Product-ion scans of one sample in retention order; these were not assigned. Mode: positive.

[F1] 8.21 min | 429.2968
77.0428; 5
95.0874; 8
103.0557; 9
104.0553; 4
110.0627; 6
118.0632; 5
120.0536; 5
120.0809; 100
121.0841; 11
131.0506; 5
146.1037; 6
149.0598; 9
150.0599; 4
166.0875; 12
174.0200; 5
356.1857; 5

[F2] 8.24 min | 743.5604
184.0719; 100
185.0775; 10
385.2788; 10
416.3057; 5
604.5201; 5
743.5550; 30

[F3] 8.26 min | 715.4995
86.0968; 15
113.0440; 5
116.0729; 9
120.0829; 25
121.0849; 5
138.0805; 6
184.0726; 100
235.1767; 5
261.1596; 14
263.1371; 26
264.1420; 5
306.2710; 6
322.2783; 6
361.2773; 12
435.3524; 11
436.3611; 11
545.4663; 4
575.5065; 5

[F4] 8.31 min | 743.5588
120.0835; 5
184.0724; 100
263.1375; 4
743.5618; 24

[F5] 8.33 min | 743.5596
184.0745; 100
233.1670; 5
263.1411; 7
461.3676; 6
743.5607; 16

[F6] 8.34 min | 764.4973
184.0726; 100
185.0762; 9
379.2822; 17
405.2961; 35
406.3006; 10
407.3120; 5
764.4979; 26

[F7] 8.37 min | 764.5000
184.0723; 100
185.0762; 11
379.2824; 9
380.2865; 5
405.2970; 13
406.2946; 4
764.5098; 10

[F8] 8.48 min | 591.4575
136.1206; 5
139.1106; 5
157.0941; 7
168.0597; 5
205.1432; 5
258.0784; 5
293.2101; 51
294.2067; 13
310.3073; 5
321.2406; 22
425.3211; 6
526.4330; 5
589.4351; 6
591.4578; 100

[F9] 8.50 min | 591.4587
110.0742; 2
136.1131; 2
145.1018; 2
291.1529; 2
293.2072; 30
294.2171; 5
321.2364; 30
322.2379; 7
445.3801; 2
511.3565; 2
519.2034; 2
588.4259; 2
589.3951; 2
589.4385; 2
591.4568; 100

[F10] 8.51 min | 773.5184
125.0026; 4
146.9773; 5
184.0751; 100
185.0772; 7
199.0955; 5
422.2632; 5
771.4871; 5
773.5164; 31

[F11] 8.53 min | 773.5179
184.0731; 100
185.0813; 11
204.0866; 5
374.0998; 5
457.2411; 5
465.2314; 7
628.5590; 5
773.5173; 22

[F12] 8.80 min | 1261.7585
186.0729; 9
204.0865; 10
366.1390; 100
367.1447; 11

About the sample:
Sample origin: Mus musculus
MS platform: maXis
Study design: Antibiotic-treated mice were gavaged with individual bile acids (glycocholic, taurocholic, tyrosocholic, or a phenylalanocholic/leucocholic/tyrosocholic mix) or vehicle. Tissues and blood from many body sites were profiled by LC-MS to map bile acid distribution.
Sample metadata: health: healthy; background: antibiotic treated (ampicillin, vancomycin, neomycin, metronidazole); treatment: gavage of Glycocholic acid; extract: methanol-water (7:3); method: C18 reverse phase, ESI positive, maXis Impact HD; material: colon
Data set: Antibiotic Mice All Tissue
Tags: Antibiotics, Bile Acids, Mice tissue
MassIVE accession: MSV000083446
